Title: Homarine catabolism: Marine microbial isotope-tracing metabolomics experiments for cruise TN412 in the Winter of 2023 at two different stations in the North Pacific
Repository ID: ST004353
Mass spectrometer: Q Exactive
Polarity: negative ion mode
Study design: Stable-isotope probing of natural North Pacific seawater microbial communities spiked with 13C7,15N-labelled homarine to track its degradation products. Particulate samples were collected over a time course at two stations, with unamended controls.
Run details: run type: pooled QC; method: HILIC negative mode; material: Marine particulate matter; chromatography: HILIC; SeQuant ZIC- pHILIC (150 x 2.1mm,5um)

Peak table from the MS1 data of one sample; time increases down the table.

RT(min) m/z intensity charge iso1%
14.93 328.879 7.2e4 - -
14.93 172.970 6.0e4 - -
14.93 115.920 4.6e4 - -
14.93 194.952 2.6e4 - -
14.96 123.901 3.3e4 - -
14.99 158.934 2.0e5 - -
14.99 117.928 1.4e5 - -
14.99 205.035 7.0e4 - -
14.99 114.933 6.8e4 - -
15.00 152.917 1.4e5 - -
15.00 88.987 7.3e4 - -
15.00 99.925 5.9e4 - -
15.02 336.859 2.0e5 - -
15.02 93.033 1.7e5 - -
15.02 214.081 1.2e5 - -
15.02 75.008 1.1e5 - -
15.31 198.919 2.2e5 - -
15.36 157.123 2.1e5 - -
15.37 96.933 2.0e5 - -
15.42 103.998 1.4e5 - -
15.44 61.017 1.4e5 - -
15.52 92.024 1.3e5 - -
15.52 276.842 1.3e5 - -
15.53 91.029 2.2e5 - -
15.53 132.056 1.8e5 - -
15.53 76.969 1.1e5 - -
15.53 184.007 1.0e5 - -
15.53 134.035 8.2e4 - -
15.53 98.965 7.6e4 - -
15.55 414.821 1.0e5 - -
15.55 61.036 9.9e4 - -
15.57 148.051 1.2e5 - -
15.57 130.040 9.7e4 - -
15.57 107.043 7.1e4 - -
15.57 332.838 6.9e4 - -
15.57 146.024 4.8e4 - -
15.58 171.910 6.8e4 - -
15.60 218.905 1.7e5 - -
15.60 220.939 9.7e4 - -
15.60 450.792 8.5e4 - -
15.60 95.979 6.6e4 - -
15.60 197.885 5.2e4 - -
15.60 256.236 3.8e4 - -
15.60 179.882 3.3e4 - -
15.62 434.827 1.0e5 - -
15.62 61.017 8.8e4 - -
15.63 436.803 6.0e4 - -
15.66 470.898 6.2e4 - -
15.66 352.834 6.2e4 - -
15.66 338.855 5.2e4 - -
15.66 61.009 5.1e4 - -
15.66 186.078 3.5e4 - -
15.68 259.840 1.6e5 - -
15.68 214.082 1.5e5 - -
15.69 232.883 1.4e5 - -
15.69 154.965 6.8e4 - -
15.69 129.055 2.9e4 - -
15.71 110.035 4.2e4 - -
15.71 316.873 4.0e4 - -
15.73 82.029 9.1e4 - -
15.73 81.045 8.7e4 - -
15.73 122.035 7.4e4 - -
15.73 82.040 6.8e4 - -
15.73 95.024 4.5e4 - -
15.73 409.001 4.2e4 - -
15.74 456.809 9.8e4 - -
15.74 150.067 4.9e4 - -
15.74 173.008 4.4e4 - -
15.74 283.638 4.3e4 - -
15.74 143.070 2.9e4 - -
15.76 352.824 5.6e4 - -
15.77 61.027 7.2e4 - -
15.79 93.008 4.4e4 - -
15.79 111.055 3.8e4 - -
15.81 232.874 1.1e5 - -
15.81 492.880 7.2e4 - -
15.81 576.758 2.6e4 - -
15.82 166.054 1.9e5 - -
15.84 337.906 3.7e4 - -
15.85 227.040 3.1e4 - -
15.87 61.005 6.4e4 - -
15.88 134.915 9.2e4 - -
15.88 358.841 6.3e4 - -
15.88 78.918 3.6e4 - -
15.93 254.857 9.2e4 - -
15.93 95.024 3.3e4 - -
15.95 165.040 3.3e4 - -
15.96 308.048 5.2e4 - -
15.96 147.008 3.9e4 - -
15.96 412.842 3.6e4 - -
15.98 114.935 4.0e4 - -
15.98 172.970 2.6e4 - -
16.00 151.039 3.7e4 - -
16.01 117.018 1.4e5 - -
16.03 209.009 1.9e5 - -
16.03 165.019 8.0e4 - -
16.03 294.849 4.6e4 - -
16.03 133.051 3.7e4 - -
16.03 87.019 3.1e4 - -
16.04 161.008 3.6e4 - -
16.04 143.915 3.4e4 - -
16.06 61.004 7.0e4 - -
16.06 136.939 6.7e4 - -
16.06 205.035 3.8e4 - -
16.06 283.629 3.6e4 - -
16.06 338.854 3.5e4 - -
16.06 111.055 3.3e4 - -
16.06 162.067 3.2e4 - -
16.06 143.070 2.6e4 - -
16.07 152.917 2.0e5 - -
16.09 109.941 3.7e4 - -
16.11 238.891 1.4e5 - -
16.11 147.067 3.3e4 - -
16.11 380.823 2.6e4 - -
16.12 191.019 1.5e5 - -
16.12 156.939 7.7e4 - -
16.12 74.993 5.1e4 - -
16.12 149.008 4.0e4 - -
16.12 216.853 2.8e4 - -
16.14 90.009 3.8e4 - -
16.15 176.932 4.5e4 - -
16.15 254.865 4.2e4 - -
16.15 276.848 3.5e4 - -
16.17 260.874 8.4e4 - -
16.17 72.008 2.7e4 - -
16.18 107.035 1.9e5 - -
16.18 138.066 3.3e4 - -
16.20 132.056 1.7e5 - -
16.20 68.013 1.5e5 - -
16.20 92.024 1.1e5 - -
16.20 120.056 1.0e5 - -
16.20 82.040 7.7e4 - -
16.20 118.040 7.0e4 - -
16.20 110.035 6.3e4 - -
16.20 65.997 5.9e4 - -
16.20 150.067 5.9e4 - -
16.20 159.067 4.9e4 - -
16.20 175.062 4.8e4 - -
16.20 61.007 4.7e4 - -
16.20 171.067 4.5e4 - -
16.20 99.019 4.2e4 - -
16.20 186.078 3.8e4 - -
16.20 112.998 3.6e4 - -
16.20 97.040 3.5e4 - -
16.22 157.011 3.8e4 - -
16.22 312.895 3.8e4 - -
16.23 192.910 1.2e5 - -
16.23 61.026 7.2e4 - -
16.23 71.013 3.4e4 - -
16.25 61.009 3.6e4 - -
16.27 258.882 5.1e4 - -
16.27 478.790 2.7e4 - -
16.27 228.070 2.3e4 - -
16.28 214.080 1.2e5 - -
16.28 61.017 6.6e4 - -
16.28 120.937 4.8e4 - -
16.28 149.009 2.8e4 - -
16.28 136.942 1.9e4 - -
16.33 264.899 3.0e4 - -
16.33 165.040 3.0e4 - -
16.33 125.035 2.6e4 - -
16.35 242.873 4.2e4 - -
16.37 237.871 6.7e4 - -
16.37 386.034 5.9e4 - -
16.37 61.006 3.3e4 - -
16.38 234.872 5.5e4 - -
16.38 236.870 4.6e4 - -
16.38 283.629 3.3e4 - -
16.40 214.082 1.3e5 - -
16.40 161.893 2.7e4 - -
16.41 162.893 5.1e4 - -
16.41 159.893 4.6e4 - -
16.41 239.872 4.0e4 - -
16.41 96.008 2.6e4 - -
16.43 238.870 7.1e4 - -
16.43 90.009 3.9e4 - -
16.43 156.894 3.1e4 - -
16.44 133.013 4.3e4 - -
16.44 71.013 3.9e4 - -
16.44 138.067 3.5e4 - -
16.44 144.975 2.7e4 - -
16.46 240.871 1.0e5 - -
16.46 148.051 9.7e4 - -
16.46 134.035 8.9e4 - -
16.46 61.036 6.1e4 - -
16.46 131.035 5.8e4 - -
16.46 107.024 5.7e4 - -
16.46 124.051 4.9e4 - -
16.46 162.067 4.7e4 - -
16.46 157.051 4.3e4 - -
16.46 160.892 4.1e4 - -
16.46 228.932 4.0e4 - -
16.46 97.040 3.3e4 - -
16.46 108.019 2.6e4 - -
16.46 87.019 2.4e4 - -
16.48 234.917 3.5e4 - -
16.48 300.866 2.4e4 - -
16.48 308.048 2.4e4 - -
16.49 114.019 2.8e4 - -
16.49 111.055 2.8e4 - -
16.49 158.892 2.7e4 - -
16.49 121.040 2.7e4 - -
16.49 180.958 2.4e4 - -
16.49 96.056 2.4e4 - -
16.51 65.997 4.1e4 - -
16.51 93.017 2.8e4 - -
16.51 172.916 2.7e4 - -
16.53 118.040 5.5e4 - -
16.53 133.051 4.5e4 - -
16.53 148.112 3.8e4 - -
16.53 93.008 2.9e4 - -
16.55 147.067 2.7e4 - -
16.55 212.874 2.4e4 - -
16.56 61.005 7.6e4 - -
16.56 211.280 3.3e4 - -
16.59 146.024 5.4e4 - -
16.59 143.070 3.2e4 - -
16.61 256.236 4.3e4 - -
16.64 61.027 7.0e4 - -
16.66 71.013 4.2e4 - -
16.66 195.906 3.1e4 - -
16.67 114.935 3.3e4 - -
16.67 131.082 2.1e4 - -
16.69 337.907 4.6e4 - -
16.69 312.895 3.8e4 - -
16.69 328.926 3.4e4 - -
16.69 133.032 2.2e4 - -
16.71 194.906 1.6e5 - -
16.71 244.906 2.9e4 - -
16.72 184.938 4.3e4 - -
16.72 61.010 3.7e4 - -
16.74 165.040 2.5e4 - -
16.77 106.040 2.0e5 - -
16.77 180.957 1.9e4 - -
16.84 143.915 4.3e4 - -
16.85 120.937 2.3e5 - -
16.85 122.967 2.3e5 - -
16.85 116.959 2.0e5 - -
16.85 136.891 1.9e5 - -
16.85 260.873 1.8e5 - -
16.85 218.905 1.7e5 - -
16.85 249.970 1.7e5 - -
16.85 254.865 1.3e5 - -
16.85 80.011 1.3e5 - -
16.85 276.848 1.1e5 - -
16.85 196.931 1.0e5 - -
16.85 240.880 8.9e4 - -
16.85 139.975 7.7e4 - -
16.85 135.894 7.5e4 - -
16.85 144.975 6.2e4 - -
16.85 140.982 5.9e4 - -
16.85 138.940 5.5e4 - -
16.85 380.823 5.1e4 - -
16.85 115.003 3.1e4 - -
16.85 280.873 2.8e4 - -
16.85 135.970 2.4e4 - -
16.87 90.009 3.8e4 - -
16.88 107.035 2.3e5 - -
16.88 68.013 1.2e5 - -
16.88 92.024 8.7e4 - -
16.88 148.051 8.7e4 - -
16.88 97.040 5.4e4 - -
16.88 95.024 4.6e4 - -
16.90 264.899 5.0e4 - -
16.90 244.906 4.7e4 - -
16.90 99.019 3.4e4 - -
16.90 110.939 3.1e4 - -
16.90 93.017 2.3e4 - -
16.91 214.080 1.3e5 - -
16.91 134.894 1.2e5 - -
16.93 61.027 6.4e4 - -
16.93 118.932 2.7e4 - -
16.97 123.901 3.0e4 - -
16.98 109.941 2.9e4 - -
17.00 118.926 7.4e4 - -
17.00 81.045 7.0e4 - -
17.00 227.040 4.5e4 - -
17.00 212.874 3.6e4 - -
17.00 283.629 3.2e4 - -
17.01 151.039 4.2e4 - -
17.01 158.993 3.8e4 - -
17.05 117.018 4.6e4 - -
17.05 176.941 4.3e4 - -
17.05 284.268 3.2e4 - -
17.05 87.019 2.5e4 - -
17.05 115.003 1.8e4 - -
17.06 143.071 2.9e4 - -
17.08 211.280 2.4e4 - -
17.09 109.040 2.5e5 - -
17.09 83.024 2.2e5 - -
17.09 91.029 2.1e5 - -
17.09 132.056 2.0e5 - -
17.09 145.051 1.1e5 - -
17.09 120.056 9.3e4 - -
17.09 130.040 7.7e4 - -
17.09 118.040 7.6e4 - -
17.09 131.035 7.5e4 - -
17.09 134.035 6.7e4 - -
17.09 122.035 6.6e4 - -
17.09 123.055 6.1e4 - -
17.09 150.066 4.9e4 - -
17.09 95.024 4.8e4 - -
17.09 147.067 3.9e4 - -
17.09 177.078 3.6e4 - -
17.09 111.055 3.6e4 - -
17.09 95.951 3.2e4 - -
17.09 114.019 2.9e4 - -
17.09 234.916 2.2e4 - -
17.11 133.051 6.0e4 - -
17.11 61.027 5.7e4 - -
17.11 78.958 3.8e4 - -
17.11 138.066 3.4e4 - -
17.11 167.057 2.2e4 - -
17.11 108.056 2.1e4 - -
17.11 144.975 1.9e4 - -
17.13 80.916 4.4e4 - -
17.13 212.019 3.3e4 - -
17.14 61.017 1.1e5 - -
17.14 98.965 3.4e4 - -
17.14 336.857 2.2e4 - -
17.16 107.043 4.8e4 - -
17.18 136.891 3.1e4 - -
17.18 96.976 2.9e4 - -
17.18 136.942 2.8e4 - -
17.19 171.067 5.7e4 - -
17.19 71.013 3.7e4 - -
17.23 163.062 6.6e4 - -
17.23 107.024 5.5e4 - -
17.23 124.051 4.1e4 - -
17.23 256.891 3.1e4 - -
17.23 283.630 2.8e4 - -
17.23 138.910 2.5e4 - -
17.23 137.035 2.3e4 - -
17.24 61.036 7.6e4 - -
17.24 212.017 3.6e4 - -
17.24 157.086 2.2e4 - -
17.26 105.045 9.5e4 - -
17.26 136.051 7.8e4 - -
17.26 121.051 7.6e4 - -
17.26 157.051 6.5e4 - -
17.26 93.008 6.1e4 - -
17.26 90.009 6.0e4 - -
17.26 122.035 4.3e4 - -
17.26 178.902 2.5e4 - -
17.27 61.027 6.3e4 - -
17.27 110.939 3.7e4 - -
17.27 115.003 2.6e4 - -
17.29 148.112 3.4e4 - -
17.32 178.934 2.3e4 - -
17.32 96.008 1.9e4 - -
17.34 240.880 3.7e4 - -
17.35 99.019 2.5e4 - -
17.37 212.132 3.8e4 - -
17.37 95.024 3.6e4 - -
17.39 215.010 2.8e4 - -
17.40 138.910 2.4e4 - -
17.40 278.882 2.2e4 - -
17.42 72.008 2.4e4 - -
17.45 244.906 5.0e4 - -
17.45 172.885 1.7e4 - -
17.46 166.957 7.2e4 - -
17.46 234.916 3.8e4 - -
17.48 123.901 3.0e4 - -
17.50 87.019 3.0e4 - -
17.53 136.942 3.0e4 - -
17.53 352.887 2.9e4 - -
17.53 212.134 2.7e4 - -
17.53 111.019 2.2e4 - -
17.54 165.019 2.2e5 - -
17.54 157.011 3.6e4 - -
17.54 176.932 3.2e4 - -
17.54 135.970 2.2e4 - -
17.56 188.939 7.2e4 - -
17.56 82.040 4.2e4 - -
17.56 314.886 3.8e4 - -
17.56 78.958 2.8e4 - -
17.58 121.029 1.7e5 - -
17.58 169.098 4.7e4 - -
17.58 190.918 2.6e4 - -
17.59 264.899 3.8e4 - -
17.61 130.040 5.1e4 - -
17.61 159.067 2.9e4 - -
17.61 150.067 2.6e4 - -
17.64 171.067 3.7e4 - -
17.64 114.019 2.9e4 - -
17.65 61.010 3.4e4 - -
17.65 212.132 3.0e4 - -
17.65 115.003 2.3e4 - -
17.65 159.011 2.0e4 - -
17.69 61.027 5.8e4 - -
17.69 98.966 5.1e4 - -
17.69 61.037 4.0e4 - -
17.69 94.029 2.9e4 - -
17.69 82.960 2.8e4 - -
17.69 97.040 2.1e4 - -
17.70 214.081 9.3e4 - -
17.70 74.993 8.0e4 - -
17.70 61.005 5.9e4 - -
17.70 143.915 4.7e4 - -
17.70 138.910 3.8e4 - -
